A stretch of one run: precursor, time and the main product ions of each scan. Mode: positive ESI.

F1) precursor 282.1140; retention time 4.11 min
84.051:16 123.085:9 134.094:12 151.921:11 155.077:12 165.075:9 182.064:36 185.085:14 200.074:100 264.196:20

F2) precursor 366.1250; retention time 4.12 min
145.024:7 204.100:100 204.108:30 210.111:8 220.080:12 239.111:9 250.070:7 284.094:7 307.153:7 349.258:11

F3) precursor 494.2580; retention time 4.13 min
184.073:16 217.153:22 365.074:15 366.239:29 380.239:23 380.259:100 381.259:16 423.169:15 448.279:19 451.266:16

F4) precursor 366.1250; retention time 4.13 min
86.099:5 121.968:7 149.025:5 165.081:7 204.102:100 233.124:6 253.144:5 261.089:7 271.056:5 281.121:9

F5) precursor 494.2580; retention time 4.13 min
214.089:21 236.078:27 265.105:20 323.123:22 333.131:22 367.231:24 380.253:100 380.269:70 436.124:21 449.098:27

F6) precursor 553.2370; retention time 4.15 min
138.063:12 319.148:11 373.216:9 391.216:33 465.283:10 482.235:10 485.960:15 535.280:15 545.164:9 553.231:100

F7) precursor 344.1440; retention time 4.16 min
100.040:26 182.120:100 186.063:13 196.112:10 205.047:13 275.067:16 299.059:22 317.064:36 317.077:29 328.227:11

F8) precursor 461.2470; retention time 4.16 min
120.080:52 128.073:55 177.136:55 296.047:100 352.242:61 379.134:65 421.233:70 426.114:61 436.109:61 443.174:58

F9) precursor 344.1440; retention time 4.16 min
82.032:24 100.036:23 173.089:18 182.117:100 182.127:18 198.107:18 249.028:19 289.078:25 299.062:19 317.063:47

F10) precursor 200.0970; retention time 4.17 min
55.054:11 55.058:8 72.042:18 72.048:18 83.086:21 100.040:100 101.043:9 127.052:11 130.066:6 154.067:16

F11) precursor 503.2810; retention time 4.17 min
83.051:10 89.060:73 99.052:10 133.086:100 176.097:10 177.114:20 281.092:14 309.124:8 329.189:10 366.972:13

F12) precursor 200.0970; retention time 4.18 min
55.056:7 72.045:21 72.944:7 82.033:10 83.086:17 84.088:6 89.941:6 100.040:100 101.046:8 117.934:5

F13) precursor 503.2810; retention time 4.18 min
89.060:79 99.044:9 133.088:100 145.103:9 147.121:9 177.111:43 193.128:9 212.085:10 324.218:15 485.214:18

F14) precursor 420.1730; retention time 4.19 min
69.040:5 123.123:7 138.062:6 222.115:9 319.149:5 359.055:5 360.178:100 361.180:12 402.116:6 403.227:5

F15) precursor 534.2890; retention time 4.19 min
89.062:47 103.038:30 116.070:14 131.068:17 133.089:100 191.087:25 304.100:13 385.254:12 420.211:20 517.253:13

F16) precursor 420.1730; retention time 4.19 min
156.112:6 222.111:12 314.047:7 321.112:5 330.167:10 344.204:5 360.180:100 361.183:24 361.203:4 374.214:7

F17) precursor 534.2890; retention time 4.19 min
89.059:34 103.041:73 133.087:100 134.098:12 147.066:29 175.098:8 191.094:13 381.014:8 445.721:10 534.295:11

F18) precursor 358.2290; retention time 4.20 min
138.135:13 139.114:14 165.025:13 166.123:34 167.114:12 184.134:100 258.172:34 276.083:13 276.135:12 276.181:17

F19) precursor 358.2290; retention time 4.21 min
79.058:16 86.097:28 93.074:16 155.120:18 166.118:22 184.135:100 258.172:18 259.072:16 285.222:15 358.233:14

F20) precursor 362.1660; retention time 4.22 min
107.027:14 156.104:10 166.064:9 197.100:12 231.031:10 260.144:10 296.175:9 344.184:100 345.164:29 345.182:10

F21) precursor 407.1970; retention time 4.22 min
147.049:100 219.159:61 306.190:55 336.220:66 344.178:87 367.180:55 389.150:55 389.164:63 390.144:54 390.193:70

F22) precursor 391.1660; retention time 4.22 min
333.189:100 334.189:8

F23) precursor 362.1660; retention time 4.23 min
149.026:22 163.085:15 179.031:13 246.098:13 326.039:15 335.228:23 344.172:22 344.183:100 345.143:16 345.184:25

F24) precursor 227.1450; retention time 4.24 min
84.056:9 100.079:100 101.966:12 111.044:13 111.052:9 128.078:12 182.155:37 198.125:14 210.151:11 212.098:9

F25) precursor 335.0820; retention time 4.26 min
91.051:9 105.976:10 149.019:9 191.006:8 193.010:11 215.057:100 219.067:12 233.087:10 236.998:26 237.011:8

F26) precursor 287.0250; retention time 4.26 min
132.994:66 137.025:94 153.018:72 153.024:65 165.020:74 201.059:60 204.978:79 206.115:61 241.058:100 241.148:62

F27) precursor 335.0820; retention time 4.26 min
137.080:34 142.058:28 149.028:35 151.947:26 193.011:35 215.045:29 215.054:35 217.055:34 236.993:36 237.003:100

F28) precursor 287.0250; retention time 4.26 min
121.029:64 147.042:58 147.052:59 153.020:87 188.111:92 206.114:92 206.124:67 226.254:92 241.046:66 258.059:100

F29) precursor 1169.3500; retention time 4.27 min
287.056:100 288.064:11 289.095:7 397.112:8 415.125:16 433.136:12 451.144:17 737.197:31 738.190:8 863.239:6

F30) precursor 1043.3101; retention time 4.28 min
145.055:8 271.083:14 287.056:100 288.057:18 289.094:11 415.122:9 433.134:16 577.185:9 737.187:13 737.209:7

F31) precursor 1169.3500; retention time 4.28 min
287.056:100 288.057:12 289.100:12 415.128:20 433.135:11 451.150:14 593.157:10 737.196:20 738.199:8 1043.289:8

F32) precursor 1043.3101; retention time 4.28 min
253.068:13 287.048:55 287.062:100 288.061:21 289.093:11 307.106:16 415.126:18 433.142:13 451.155:9 737.212:12

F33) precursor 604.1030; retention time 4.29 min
111.044:55 133.086:100 138.836:51 155.068:50 195.125:61 287.151:69 337.203:49 393.231:55 447.242:53 583.276:61

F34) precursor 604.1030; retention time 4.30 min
89.058:49 89.064:46 99.047:59 133.085:100 155.067:58 227.052:67 263.195:47 408.104:88 531.310:49 587.339:59

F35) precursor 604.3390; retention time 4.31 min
193.051:85 250.155:68 291.164:43 354.192:50 381.085:63 388.082:68 420.223:100 530.063:44 540.319:80 569.110:48

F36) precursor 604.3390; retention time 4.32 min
127.035:100 127.041:46 299.059:66 301.091:50 315.203:83 346.196:48 511.041:46 517.691:46 532.273:49 587.227:47

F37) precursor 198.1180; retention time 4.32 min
55.055:11 72.989:15 83.085:18 91.055:11 98.059:57 98.066:28 116.070:100 116.979:32 117.073:9 123.089:12

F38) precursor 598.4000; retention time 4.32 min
311.186:100 341.249:73 358.264:18 454.317:26 454.338:42 455.335:24 468.302:30 580.414:89 581.398:51 582.392:28

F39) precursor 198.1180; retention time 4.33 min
55.058:6 70.066:14 98.061:63 116.071:100 120.956:6 121.046:7 128.068:7 128.828:6 182.100:11 198.120:8

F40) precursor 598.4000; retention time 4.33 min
114.094:25 228.159:31 311.185:56 341.242:28 358.274:50 453.347:44 454.323:46 563.393:26 580.404:100 581.420:53

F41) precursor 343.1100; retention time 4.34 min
89.058:8 89.066:6 149.023:100 176.959:9 188.044:6 210.055:7 220.953:22 220.965:22 227.050:6 262.111:7

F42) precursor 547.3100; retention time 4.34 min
89.060:59 104.108:12 131.077:8 133.086:100 133.094:31 134.092:8 177.115:12 184.076:12 443.181:13 511.621:11

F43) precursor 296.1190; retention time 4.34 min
99.082:21 122.095:19 125.062:30 149.118:35 163.003:23 169.050:24 192.102:25 196.082:19 197.045:39 197.052:100

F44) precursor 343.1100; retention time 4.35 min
89.059:10 149.023:100 210.049:10 214.148:7 216.963:7 220.953:69 220.969:13 226.086:9 254.088:11 262.129:7

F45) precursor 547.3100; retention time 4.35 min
87.045:12 89.060:84 133.088:100 134.089:8 175.095:5 175.103:10 177.114:14 529.269:5 530.239:5 539.282:6

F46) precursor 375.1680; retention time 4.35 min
149.021:2 204.982:3 224.129:3 259.113:2 261.132:100 262.133:6 262.156:2 345.187:5

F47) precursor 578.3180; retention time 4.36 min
89.064:49 103.035:24 103.041:72 133.087:100 177.114:97 177.123:25 191.090:52 286.083:30 415.869:40 560.355:40

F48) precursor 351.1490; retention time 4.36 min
116.114:5 237.106:6 253.144:13 293.140:16 293.175:13 307.152:9 311.183:100 333.165:16 333.182:9 334.180:5

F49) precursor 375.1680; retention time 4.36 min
93.039:3 149.026:3 167.036:6 204.985:11 224.128:5 261.132:100 262.132:7 345.185:5 345.203:7 352.998:6

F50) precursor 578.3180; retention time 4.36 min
89.059:100 103.038:45 133.084:54 133.090:48 147.067:42 177.118:24 235.113:26 561.227:26 561.310:26 578.317:47

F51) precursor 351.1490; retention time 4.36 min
204.988:11 237.113:19 253.145:13 289.179:8 293.135:31 293.148:8 311.184:100 333.157:11 333.175:28 334.165:11

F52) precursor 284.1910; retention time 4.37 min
81.071:9 93.071:7 121.101:9 138.129:17 138.139:5 166.123:95 167.127:6 184.134:100 185.139:6 204.980:13

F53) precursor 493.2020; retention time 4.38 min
149.030:57 177.129:43 261.127:45 269.042:90 270.043:56 305.165:60 336.230:50 359.016:100 360.028:48 475.266:45

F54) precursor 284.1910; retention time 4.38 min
93.070:9 121.100:6 138.128:14 148.112:9 166.122:79 167.125:5 184.134:100 185.137:10 202.142:5 204.981:7

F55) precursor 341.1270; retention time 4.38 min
100.079:66 111.048:37 113.026:41 149.028:71 157.045:40 209.080:42 214.145:100 237.002:34 259.051:36 259.139:36

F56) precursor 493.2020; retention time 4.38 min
149.021:55 149.030:26 217.101:24 269.042:100 281.141:29 305.154:27 336.226:34 357.017:37 363.175:26 435.224:84

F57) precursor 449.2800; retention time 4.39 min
235.058:28 360.973:26 391.201:100 405.184:30

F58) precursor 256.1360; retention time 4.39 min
157.092:5 171.106:2 175.083:3 184.111:23 184.123:5 198.127:46 198.139:7 199.135:100 200.141:8

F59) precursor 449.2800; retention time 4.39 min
391.189:100 391.207:42 405.183:22 431.196:35

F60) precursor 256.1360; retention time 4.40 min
130.074:2 175.086:2 184.109:9 184.120:7 198.127:37 198.138:9 199.136:100 200.139:8 200.150:2

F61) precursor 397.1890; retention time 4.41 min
182.046:28 182.057:37 188.007:24 217.134:31 229.091:28 236.170:21 266.101:40 266.115:100 271.150:24 298.064:25

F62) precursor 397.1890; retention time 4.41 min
182.053:44 183.087:35 224.139:41 239.160:37 266.119:100 270.077:31 281.696:50 379.078:33 379.240:31 397.190:79

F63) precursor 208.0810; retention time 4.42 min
84.960:100 95.007:6 150.023:4 152.067:5 165.072:16 166.071:7 192.077:5 192.088:5 193.089:40 193.104:11

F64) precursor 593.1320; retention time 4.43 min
103.043:9 127.040:14 145.052:10 287.056:100 288.053:7 367.220:4 396.199:4 427.215:4 490.165:4 493.348:3

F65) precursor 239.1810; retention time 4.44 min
75.060:10 79.053:10 83.086:41 98.097:12 100.112:67 100.118:33 108.054:13 112.112:96 112.119:25 157.134:100

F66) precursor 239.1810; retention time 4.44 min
75.055:8 83.085:16 83.090:24 100.113:38 100.119:8 112.114:100 113.118:7 157.135:65 158.135:5 183.094:7

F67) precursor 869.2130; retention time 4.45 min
208.135:3 287.059:2 383.218:2 494.037:2 644.130:2 695.456:2 743.217:3 818.221:3 847.355:3 869.212:100

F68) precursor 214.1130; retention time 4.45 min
83.086:15 86.061:100 87.050:4 96.047:6 96.051:6 97.032:4 114.051:8 114.059:13 168.133:6 168.141:5

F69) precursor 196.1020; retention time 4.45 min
53.041:13 68.055:20 86.060:100 86.067:15 96.043:10 97.026:13 114.063:15 151.102:12 155.091:12 169.144:12

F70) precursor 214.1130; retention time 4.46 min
83.079:3 83.084:7 83.090:7 86.060:100 96.045:11 97.029:5 114.054:33 121.026:3 168.137:13 168.144:4

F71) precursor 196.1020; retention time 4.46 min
68.054:5 83.080:6 86.060:100 86.069:18 94.073:16 96.042:8 114.057:4 132.091:5 168.140:6 169.061:9

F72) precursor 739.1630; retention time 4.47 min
388.072:29 451.094:26 511.115:18 511.606:18 604.130:42 613.138:100 613.167:25 613.649:32 655.102:19 676.660:23

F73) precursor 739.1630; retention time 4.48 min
127.038:28 308.063:21 388.081:86 470.115:23 604.134:50 613.147:100 613.630:26 613.654:35 614.141:54 676.145:35

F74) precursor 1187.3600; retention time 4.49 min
271.085:8 287.055:100 415.122:17 433.137:16 451.147:10 721.223:8 829.244:16 847.260:19 865.268:12 883.274:13

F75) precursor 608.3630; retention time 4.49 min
89.060:33 89.067:6 133.085:100 134.087:5 175.093:5 177.114:42 221.138:10 301.074:5 591.345:9 591.366:11

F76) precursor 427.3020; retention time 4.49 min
114.093:100 115.094:5 115.103:4 131.119:6 184.134:9 204.113:5 279.206:18 297.213:5 297.223:5 410.308:7

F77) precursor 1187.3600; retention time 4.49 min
287.055:100 288.057:10 415.124:18 433.135:17 451.146:10 811.225:11 829.244:13 847.255:18 865.263:12 1187.362:13

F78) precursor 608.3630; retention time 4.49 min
89.059:46 117.092:4 131.072:5 133.086:100 175.100:6 177.112:42 265.158:4 265.171:7 591.362:22 608.368:14

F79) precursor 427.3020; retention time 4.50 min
114.090:100 114.099:15 131.115:25 140.078:9 255.088:16 256.104:12 279.209:11 279.222:18 283.081:8 345.155:11

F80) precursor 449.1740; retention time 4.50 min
127.043:13 287.062:15 289.153:16 306.158:12 316.072:12 332.134:10 388.181:12 391.185:80 391.203:100 392.197:16

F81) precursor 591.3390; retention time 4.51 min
89.060:60 89.068:8 90.065:9 117.090:8 133.086:100 134.090:6 177.106:14 177.117:18 305.120:5 567.200:6

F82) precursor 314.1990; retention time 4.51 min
112.111:15 114.091:13 154.122:37 172.133:100 184.059:14 189.042:14 254.207:15 254.219:17 255.071:12 300.067:12

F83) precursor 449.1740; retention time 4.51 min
325.077:13 331.105:17 333.193:12 354.674:12 391.194:100 391.207:33 392.190:15 392.207:12 395.250:16 405.167:20

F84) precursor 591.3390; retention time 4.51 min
87.045:4 89.054:15 89.060:57 131.071:3 133.086:100 177.116:25 178.118:4 221.144:9 283.119:3 525.761:7

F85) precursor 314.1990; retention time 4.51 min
114.090:36 114.097:34 154.120:44 154.128:44 172.127:32 172.136:100 254.207:16 254.218:20 277.103:21 300.065:18

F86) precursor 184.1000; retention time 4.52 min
82.037:15 84.046:25 102.062:39 130.066:100 130.073:39 140.053:28 155.060:18 157.078:25 158.061:34 168.082:28

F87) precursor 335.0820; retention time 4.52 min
115.013:38 129.052:93 161.107:25 173.049:75 190.050:23 215.055:23 231.092:56 244.190:35 277.070:100 294.215:28

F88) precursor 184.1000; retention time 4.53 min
84.043:15 84.961:44 115.055:18 130.065:100 130.073:24 140.051:28 140.060:14 145.048:20 156.071:20 158.063:27

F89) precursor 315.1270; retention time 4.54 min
89.062:11 114.092:100 145.019:13 161.065:10 183.077:8 189.041:11 233.069:23 249.119:7 259.087:9 277.095:17

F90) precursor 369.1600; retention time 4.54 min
113.014:79 184.085:99 247.076:49 255.137:69 287.067:100 311.175:85 315.198:73 334.214:49 337.126:55 351.273:61

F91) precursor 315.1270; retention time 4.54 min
114.090:100 114.097:81 138.125:10 145.021:17 151.044:11 152.059:17 189.040:16 233.070:34 271.140:15 277.104:10

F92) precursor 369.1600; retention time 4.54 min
140.114:98 149.023:82 150.031:77 198.142:74 234.136:79 239.082:87 267.165:76 287.175:100 341.087:73 352.227:74

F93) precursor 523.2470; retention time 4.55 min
100.038:23 136.067:81 254.172:24 262.187:32 330.204:37 391.155:31 393.152:100 393.898:28 399.216:24 506.127:28

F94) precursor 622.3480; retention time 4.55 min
103.037:25 103.045:27 133.088:100 133.095:21 147.062:14 175.101:21 177.111:16 359.089:11 567.895:17 622.355:13

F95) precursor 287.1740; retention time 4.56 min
80.056:4 123.055:23 145.065:3 153.015:3 189.053:6 205.104:5 205.134:100 206.133:5 215.126:4 215.140:4

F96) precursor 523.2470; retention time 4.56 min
136.060:24 136.066:23 305.170:34 349.185:31 365.112:36 391.170:22 392.166:24 393.153:45 411.165:100 487.174:26

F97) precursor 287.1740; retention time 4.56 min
98.096:7 104.068:7 123.054:13 123.061:9 174.090:6 189.050:7 189.061:20 205.095:9 205.134:100 272.067:8

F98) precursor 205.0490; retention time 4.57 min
96.053:3 103.060:3 109.011:5 136.019:8 136.025:18 151.033:11 163.033:100 164.035:7 203.061:6 203.070:9

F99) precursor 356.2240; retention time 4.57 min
100.114:25 114.090:100 114.097:72 148.130:25 155.127:37 182.159:32 196.170:43 209.052:24 209.165:40 322.261:32

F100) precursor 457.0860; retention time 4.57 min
100.113:41 120.079:52 149.025:43 183.110:76 268.127:39 329.236:57 331.074:100 331.088:78 332.085:83 439.301:41

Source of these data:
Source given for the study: cover crops
Preparation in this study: Root exudates analyzed by UPLC coupled to Xevo G2-XS Q-TOF mass spectrometer in fast DDA mode.
Material: root exudate
Data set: CoverCrop RootExudates LCMS/MS DDA
